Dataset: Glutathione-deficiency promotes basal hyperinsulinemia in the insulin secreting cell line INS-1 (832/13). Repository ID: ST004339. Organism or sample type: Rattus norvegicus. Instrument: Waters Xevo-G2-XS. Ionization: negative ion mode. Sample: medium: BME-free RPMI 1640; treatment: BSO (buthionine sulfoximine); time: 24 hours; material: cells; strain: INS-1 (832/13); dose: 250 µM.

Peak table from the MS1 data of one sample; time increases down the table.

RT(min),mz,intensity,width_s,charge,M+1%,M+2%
6.26,398.121,5.9e3,3,1,25,-
6.26,256.057,5.7e3,4,-,-,-
6.26,321.054,1.0e4,2,-,-,-
6.26,326.089,6.0e3,3,1,27,-
6.26,425.123,5.3e3,5,1,28,-
6.27,236.076,3.0e4,3,-,-,-
6.27,495.143,1.2e4,2,-,-,-
6.27,318.079,8.3e3,3,1,21,-
6.27,496.159,6.6e3,3,-,-,-
6.28,116.034,2.3e4,3,-,-,-
6.28,404.125,5.3e3,3,-,-,-
6.29,628.332,6.2e3,3,-,-,-
6.29,567.200,6.2e4,3,-,-,-
6.29,589.234,4.2e4,3,-,-,-
6.29,566.193,1.7e4,4,-,-,-
6.29,588.228,9.9e3,3,-,-,-
6.29,470.190,8.8e3,3,1,33,-
6.30,520.218,1.2e4,3,-,-,-
6.30,441.164,8.5e3,2,-,-,-
6.30,302.060,6.4e3,5,-,-,-
6.30,427.145,5.8e3,3,-,-,-
6.30,313.112,5.7e3,2,-,-,-
6.30,399.154,6.9e4,3,-,-,-
6.30,388.121,6.9e4,3,-,-,-
6.30,498.214,4.7e4,3,-,-,-
6.30,391.123,3.2e4,3,-,-,-
6.30,457.155,2.2e4,3,-,-,-
6.30,390.120,2.0e4,3,-,-,-
6.30,385.133,1.7e4,3,-,-,-
6.30,414.139,1.7e4,4,-,-,-
6.30,387.118,1.6e4,3,-,-,-
6.30,497.210,1.1e4,3,-,-,-
6.30,508.217,1.1e4,3,-,-,-
6.30,458.188,1.0e4,4,-,-,-
6.30,507.215,7.3e3,3,-,-,-
6.30,519.213,6.0e3,4,-,-,-
6.31,415.142,8.2e4,3,-,-,-
6.31,188.055,5.3e4,3,-,-,-
6.31,411.164,4.2e4,3,-,-,-
6.31,398.150,3.7e4,3,-,-,-
6.31,571.238,2.2e4,3,1,13,-
6.31,351.140,2.2e4,3,-,-,-
6.31,570.232,1.2e4,3,-,-,-
6.31,397.148,1.0e4,3,-,-,-
6.31,413.375,1.0e4,2,-,-,-
6.31,289.103,8.4e3,3,-,-,-
6.31,170.044,6.7e3,3,-,-,-
6.31,410.158,6.3e3,3,-,-,-
6.31,229.082,5.8e3,4,-,-,-
6.31,127.050,2.2e4,8,-,-,-
6.31,247.093,6.4e3,8,-,-,-
6.31,530.215,6.1e3,3,1,15,-
6.32,308.118,3.8e4,4,1,18,-
6.32,500.204,1.8e4,2,-,-,-
6.32,259.093,1.1e4,9,-,-,-
6.32,620.242,1.0e4,3,1,17,-
6.32,619.236,5.9e3,3,-,-,-
6.32,386.118,1.3e4,3,-,-,-
6.33,596.192,2.2e4,3,1,22,-
6.33,506.158,2.0e4,2,-,-,-
6.33,222.098,1.9e4,4,1,9,-
6.33,555.167,1.8e4,2,1,24,-
6.33,434.139,8.7e3,2,-,-,-
6.33,348.090,8.4e3,3,-,-,-
6.33,465.133,6.2e3,2,-,-,-
6.33,301.070,5.5e3,4,-,-,-
6.33,344.106,5.3e3,3,-,-,-
6.35,376.101,2.0e4,7,1,14,-
6.35,248.970,9.4e3,5,-,-,-
6.35,293.099,1.6e4,3,-,-,-
6.35,324.091,9.7e3,3,-,-,-
6.35,641.239,8.1e3,2,-,-,-
6.36,176.055,2.8e4,5,-,-,-
6.36,435.124,1.8e4,3,1,27,9
6.36,104.034,1.2e4,5,-,-,-
6.36,642.244,1.1e4,2,1,18,-
6.36,466.172,9.2e3,2,1,28,-
6.36,504.185,5.5e3,3,-,-,-
6.36,500.199,3.6e4,2,1,19,-
6.36,245.076,1.5e4,2,-,-,-
6.36,286.061,5.5e3,4,-,-,-
6.37,168.026,4.4e4,6,-,-,-
6.37,281.106,1.4e4,3,-,-,-
6.37,359.045,1.2e4,5,1,16,-
6.37,244.064,9.3e3,3,-,-,-
6.37,525.172,6.2e3,2,-,-,-
6.37,405.116,6.0e3,3,-,-,-
6.37,449.134,5.3e3,2,-,-,-
6.37,380.059,2.6e4,5,1,14,-
6.37,337.061,2.2e4,3,1,12,-
6.37,146.381,2.1e4,2,-,-,-
6.37,572.081,6.3e3,3,1,20,-
6.37,206.012,5.3e3,3,1,18,-
6.38,146.846,5.2e4,2,-,-,-
6.38,151.061,3.9e4,3,-,-,-
6.38,148.049,3.2e4,3,1,20,19
6.38,128.296,3.0e4,2,-,-,-
6.38,241.083,1.4e4,3,-,-,-
6.38,586.175,1.2e4,3,1,32,14
6.38,133.050,1.2e4,3,-,-,-
6.38,369.140,5.6e3,3,-,-,-
6.38,101.023,5.6e3,7,-,-,-
6.38,106.068,5.2e3,3,-,-,-
6.39,445.369,3.2e4,2,-,-,-
6.39,596.201,1.7e4,3,-,-,-
6.39,186.076,7.0e3,3,-,-,-
6.39,350.061,6.2e3,3,-,-,-
6.39,290.089,5.1e4,3,-,-,-
6.39,144.065,3.2e4,3,-,-,-
6.39,246.097,2.9e4,3,-,-,-
6.39,308.420,2.9e4,2,-,-,-
6.39,218.067,1.7e4,3,-,-,-
6.39,325.183,1.5e4,10,1,23,7
6.39,126.054,1.3e4,3,-,-,-
6.39,200.057,1.1e4,4,-,-,-
6.39,640.168,9.0e3,3,-,-,-
6.39,407.165,8.8e3,2,-,-,-
6.39,291.086,8.2e3,3,-,-,-
6.39,156.065,7.5e3,2,-,-,-
6.39,445.538,6.9e3,2,-,-,-
6.39,427.145,6.8e3,3,1,25,-
6.39,641.159,5.5e3,2,-,-,-
6.40,563.257,6.9e4,2,1,23,5
6.40,476.148,6.4e4,3,1,25,6
6.40,307.434,4.9e4,3,-,-,-
6.40,263.126,4.0e4,2,-,-,-
6.40,349.072,1.5e4,3,-,-,-
6.40,498.130,1.5e4,3,1,20,-
6.40,546.210,1.2e4,3,-,-,-
6.40,187.320,1.0e4,2,-,-,-
6.40,362.019,6.7e3,2,-,-,-
6.40,545.213,5.5e4,3,1,21,8
6.40,637.220,4.5e4,2,1,26,-
6.40,143.081,2.3e4,3,-,-,-
6.40,623.220,6.2e3,3,-,-,-
6.40,828.243,5.5e3,3,1,36,-
6.40,434.992,5.4e3,9,-,-,-
6.40,624.213,5.4e3,3,-,-,-
6.41,130.049,1.1e4,2,-,-,-
6.41,405.161,9.6e3,2,-,-,-
6.41,517.177,8.1e3,2,-,-,-
6.41,174.040,8.6e4,3,1,6,-
6.41,391.095,3.6e4,2,1,15,-
6.41,274.058,6.8e3,8,-,-,-
6.42,116.034,1.6e4,3,1,5,-
6.42,305.098,1.1e4,4,-,-,-
6.42,195.047,8.5e3,3,-,-,-
6.42,424.576,8.2e3,3,2,29,-
6.42,233.066,6.0e3,2,-,-,-
6.42,850.170,5.4e3,3,1,37,-
6.43,412.144,2.1e4,3,-,-,-
6.43,367.105,3.5e4,2,1,15,-
6.43,366.107,8.3e3,3,-,-,-
6.44,162.029,5.7e3,11,-,-,-
6.44,471.265,9.0e3,4,1,29,9
6.45,257.077,7.9e4,2,1,10,-
6.45,267.110,2.1e4,2,-,-,-
6.45,301.064,1.6e4,2,1,19,-
6.45,387.150,6.0e3,3,1,23,-
6.45,293.099,3.0e4,3,-,-,-
6.45,784.147,2.4e4,2,1,28,8
6.45,173.055,1.1e4,2,-,-,-
6.45,462.133,1.1e4,4,1,22,-
6.45,315.100,6.5e3,4,-,-,-
6.46,154.011,6.4e3,7,-,-,-
6.46,241.009,5.4e3,2,-,-,-
6.47,114.018,4.4e4,3,-,-,-
6.47,132.295,3.9e4,3,-,-,-
6.47,309.032,1.3e4,3,-,-,-
6.47,132.790,9.0e3,2,-,-,-
6.47,331.013,7.1e3,4,-,-,-
6.47,248.970,1.0e4,6,-,-,-
6.47,136.042,7.9e3,3,-,-,-
6.48,448.113,5.4e4,7,-,-,-
6.48,539.109,9.2e3,3,1,26,16
6.48,320.986,8.9e3,5,-,-,-
6.49,323.109,8.7e3,3,1,18,-
6.49,191.018,6.6e3,8,-,-,-
6.50,243.061,8.6e4,2,1,12,-
6.50,364.119,3.3e4,2,-,-,-
6.50,252.091,1.8e4,2,-,-,-
6.50,562.090,6.8e3,3,1,27,14
6.51,136.963,2.2e4,5,1,3,-
6.51,572.079,2.2e4,2,1,19,5
6.51,335.075,1.8e4,2,1,10,-
6.51,343.058,8.4e3,2,-,-,-
6.51,160.023,6.1e3,5,-,-,-
6.51,664.117,3.9e4,2,1,22,6
6.51,299.068,5.7e3,2,-,-,-
6.52,675.765,2.5e4,3,2,74,-
6.52,433.123,6.6e3,3,-,-,-
6.52,675.771,2.4e4,2,2,77,-
6.53,406.115,1.3e4,3,-,-,-
6.53,378.103,2.6e4,5,1,12,-
6.53,314.963,1.3e4,3,1,15,10
6.53,449.119,1.3e4,3,1,27,-
6.53,422.110,8.8e3,3,1,18,30
6.53,434.144,5.9e3,4,-,-,-
6.53,408.095,5.3e3,3,1,23,-
6.54,214.049,3.0e4,6,-,-,-
6.54,290.981,1.1e4,2,-,-,-
6.54,248.973,1.1e4,3,-,-,-
6.54,358.090,8.9e3,5,-,-,-
6.54,288.036,7.0e3,4,-,-,-
6.54,429.015,6.1e3,2,-,-,-
6.54,174.970,5.7e3,3,-,-,-
6.54,275.022,5.0e4,3,-,-,-
6.54,455.096,2.9e4,3,1,18,-
6.54,435.172,1.2e4,4,-,-,-
6.54,628.812,5.7e3,3,2,68,-
6.54,71.013,5.3e3,6,-,-,-
6.56,478.205,3.2e4,3,1,21,5
6.56,247.970,5.4e3,7,-,-,-
6.56,376.455,3.0e4,5,-,-,-
6.56,531.120,9.4e3,5,-,-,-
6.56,775.191,6.7e3,3,1,26,-
6.57,302.099,2.0e4,3,1,12,-
6.59,407.167,8.8e3,3,-,-,-
6.59,78.957,7.6e3,6,-,-,-
6.61,318.130,5.9e3,3,-,-,-
6.61,356.993,3.0e4,2,-,-,-
6.61,374.978,7.1e3,2,1,11,54
6.61,387.051,5.7e3,3,1,16,-
6.62,382.100,5.6e3,3,-,-,-
6.62,225.098,1.8e4,3,1,11,-
6.63,248.970,1.0e4,4,-,-,-
6.63,321.130,1.3e4,3,1,16,-
6.64,462.176,2.0e4,3,-,-,-
6.65,920.959,7.8e3,3,2,100,-
6.65,254.990,7.2e3,3,-,-,-
6.66,316.113,1.2e4,3,-,-,-
6.66,141.016,9.1e3,35,-,-,-
6.67,288.087,1.0e4,3,-,-,-
6.67,393.147,5.9e3,3,1,19,-
6.67,78.957,6.3e3,6,-,-,-
6.68,308.417,3.1e4,3,-,-,-
6.68,246.097,7.8e3,4,-,-,-
6.68,102.055,7.5e3,5,-,-,-
6.68,168.026,5.6e3,6,-,-,-
6.68,319.135,5.4e3,4,-,-,-
6.69,200.056,5.1e4,4,-,-,-
6.69,391.136,2.4e4,2,1,15,-
6.69,639.188,1.2e4,3,1,27,10
6.69,661.167,5.6e3,3,1,23,11
6.70,128.034,3.5e4,5,1,6,-
6.70,260.076,6.8e3,5,-,-,-
6.70,532.189,2.1e4,3,1,24,7
6.71,233.078,1.8e4,2,1,10,-
6.72,879.387,2.1e4,3,2,94,-
6.72,428.213,9.0e3,3,1,22,-
6.73,225.107,1.0e4,3,-,-,-
6.73,1144.235,7.9e3,4,3,201,-
6.73,421.155,1.8e4,3,1,18,-
6.74,439.155,1.4e4,3,1,23,7
6.74,442.152,8.2e3,5,1,22,-
6.74,248.970,9.9e3,2,-,-,-
6.75,243.096,5.7e3,2,-,-,-
6.75,405.149,1.7e4,2,1,20,-
6.76,396.112,1.1e4,3,1,18,-
6.78,232.925,1.1e4,3,-,-,-
6.78,305.135,7.3e3,12,-,-,-
6.78,399.128,5.3e3,6,-,-,-
6.79,398.127,3.4e4,5,1,15,-
6.79,248.970,1.0e4,3,-,-,-
6.80,225.166,6.6e3,4,-,-,-
6.81,238.869,1.1e4,6,-,-,-
6.81,237.870,1.0e4,5,-,-,-
6.81,234.873,9.2e3,3,-,-,-
6.81,162.892,7.9e3,5,-,-,-
6.81,175.035,1.9e4,2,-,-,-
6.81,240.870,1.7e4,5,-,-,-
6.81,239.870,7.0e3,6,-,-,-
6.81,225.163,5.6e3,3,-,-,-
6.82,242.873,7.1e3,5,-,-,-
6.82,236.870,5.9e3,7,-,-,-
6.82,255.232,7.8e3,58,-,-,-
6.83,280.101,2.8e4,13,-,-,-
6.84,366.121,1.4e4,6,1,16,-
6.84,335.145,5.9e3,4,-,-,-
6.84,232.922,1.2e4,5,-,-,-
6.85,436.229,1.3e4,3,-,-,-
6.85,130.086,5.6e3,16,-,-,-
6.86,633.321,6.8e3,3,1,35,12
6.87,558.065,1.6e4,3,1,17,-
6.87,421.075,1.6e4,4,1,15,-
6.87,248.973,1.1e4,19,-,-,-
6.88,204.050,1.6e4,5,1,10,-
6.88,186.039,1.4e4,9,1,11,-
6.88,471.106,6.7e3,2,-,-,-
6.88,412.032,8.3e4,2,1,10,3
6.88,306.083,5.8e4,6,-,-,-
6.88,203.066,1.4e4,2,-,-,-
6.89,476.190,6.1e3,4,-,-,-
6.89,477.189,2.9e4,3,-,-,-
6.89,508.143,7.8e3,3,1,28,-
6.90,469.165,1.6e4,3,1,20,-
6.90,94.979,1.5e4,25,-,-,-
6.90,478.186,7.6e3,5,-,-,-
6.90,76.968,6.1e3,26,-,-,-
6.90,448.165,6.0e3,4,1,45,-
6.90,693.296,2.0e4,3,1,33,-
6.90,560.254,7.4e3,3,1,35,-
6.90,266.087,5.8e3,13,-,-,-
6.92,237.090,4.4e4,17,-,-,-
6.92,196.993,1.8e4,15,-,-,-
6.92,232.925,1.1e4,9,-,-,-
6.92,172.957,4.8e4,15,-,-,-
6.92,154.946,2.7e4,15,-,-,-
6.92,391.146,9.1e3,3,-,-,-
6.92,489.147,8.4e3,3,1,19,-
6.92,864.414,5.5e3,3,2,76,-
6.93,229.082,1.0e4,3,1,12,-
6.93,429.057,1.0e4,3,-,-,-
6.93,246.074,1.3e4,3,-,-,-
6.94,246.071,1.2e4,3,1,13,-
6.94,462.178,4.7e4,3,-,-,-
6.95,171.006,1.4e4,3,-,-,-
6.95,260.998,7.2e3,3,-,-,-
6.95,120.011,1.9e4,3,-,-,-
6.96,219.563,5.7e4,2,2,25,-
6.97,219.560,6.5e4,3,2,22,-
6.97,334.124,2.6e4,2,-,-,-
6.97,197.566,7.9e3,2,-,-,-
6.97,218.064,6.6e3,2,-,-,-
6.97,440.345,5.2e4,2,-,-,-
6.97,476.193,3.1e4,1,-,-,-
6.97,396.142,1.7e4,2,-,-,-
6.97,440.513,1.4e4,2,-,-,-
6.98,424.047,5.9e4,1,-,-,-
6.98,325.183,1.5e4,16,-,-,-
6.98,435.123,9.1e3,1,1,25,-
6.98,191.018,6.9e3,2,-,-,-
6.98,599.191,6.0e3,1,-,-,-
6.98,291.084,6.5e4,1,-,-,-
6.98,389.049,5.6e4,1,-,-,-
6.98,562.034,1.7e4,2,1,19,-
6.98,387.047,1.4e4,2,-,-,-
6.99,252.914,3.1e4,3,-,-,-
6.99,156.926,2.3e4,3,-,-,-
6.99,344.005,1.5e4,7,1,14,-
6.99,782.053,8.8e3,3,1,25,-
6.99,168.042,6.9e3,6,-,-,-
7.00,540.287,5.9e4,2,1,3,-
7.00,660.002,2.3e4,2,1,17,-
7.00,540.478,1.3e4,2,-,-,-
7.00,1081.118,7.4e3,2,1,38,-
7.00,662.102,6.2e3,3,1,25,9
7.00,236.882,3.3e4,3,-,-,-
7.00,196.923,3.0e4,3,-,-,-
7.00,216.907,2.8e4,3,-,-,-
7.00,880.017,1.7e4,2,1,25,17
7.00,97.958,1.2e4,3,-,-,-
7.00,408.010,8.8e3,3,1,13,-
7.00,558.302,6.1e3,2,-,-,-
7.01,79.956,5.5e4,3,-,-,-
7.01,760.069,4.6e4,2,1,22,-
7.01,97.612,1.6e4,2,-,-,-
7.01,195.927,5.5e3,3,-,-,-
7.03,726.024,4.5e4,3,1,19,-
7.04,727.993,9.7e3,3,1,25,14
7.04,303.032,5.0e4,4,2,26,-
7.04,494.047,3.6e4,3,1,13,-
7.04,1010.082,2.0e4,3,1,30,10
7.04,485.107,1.5e4,2,1,19,-
7.04,111.018,5.8e3,3,-,-,-
7.05,563.068,7.5e4,3,1,14,4
7.05,806.998,4.1e4,2,1,19,6
7.05,202.071,2.1e4,4,1,10,-
7.05,1010.075,2.0e4,3,1,31,10
7.05,482.954,1.9e4,3,-,-,-
7.05,748.006,8.4e3,3,1,23,11
7.05,405.150,6.3e3,2,-,-,-
7.05,403.197,4.1e4,2,-,-,-
7.05,403.361,9.1e3,2,-,-,-
7.05,666.041,7.8e3,4,1,21,-
7.05,704.042,6.9e3,3,1,18,-
7.06,384.984,4.4e4,4,1,9,-
7.06,809.157,4.0e4,2,1,27,8
7.06,504.119,1.8e4,4,1,45,9
7.06,684.319,8.1e3,3,-,-,-
7.06,617.058,7.2e3,3,2,40,-
7.06,362.003,5.4e3,4,-,-,-
7.06,606.761,4.4e4,4,-,-,-
7.06,607.957,4.4e4,4,-,-,-
7.06,607.337,3.7e4,4,-,-,-
7.06,612.227,2.0e4,2,-,-,-
7.06,610.870,1.9e4,3,-,-,-
7.06,300.354,1.3e4,2,-,-,-
7.06,762.030,7.1e3,4,-,-,-
7.06,609.191,6.5e3,3,-,-,-
7.06,609.327,5.2e3,2,-,-,-
7.07,333.058,3.8e4,2,1,9,-
7.07,710.050,1.6e4,4,1,23,-
7.07,526.106,1.3e4,5,1,21,-
7.07,837.398,1.0e4,3,2,91,-
7.07,954.056,1.1e4,2,1,35,15
7.07,293.134,7.1e3,4,-,-,-
7.09,239.173,3.8e4,2,-,-,-
7.09,158.924,2.8e4,2,-,-,-
7.09,298.857,1.1e4,2,-,-,-
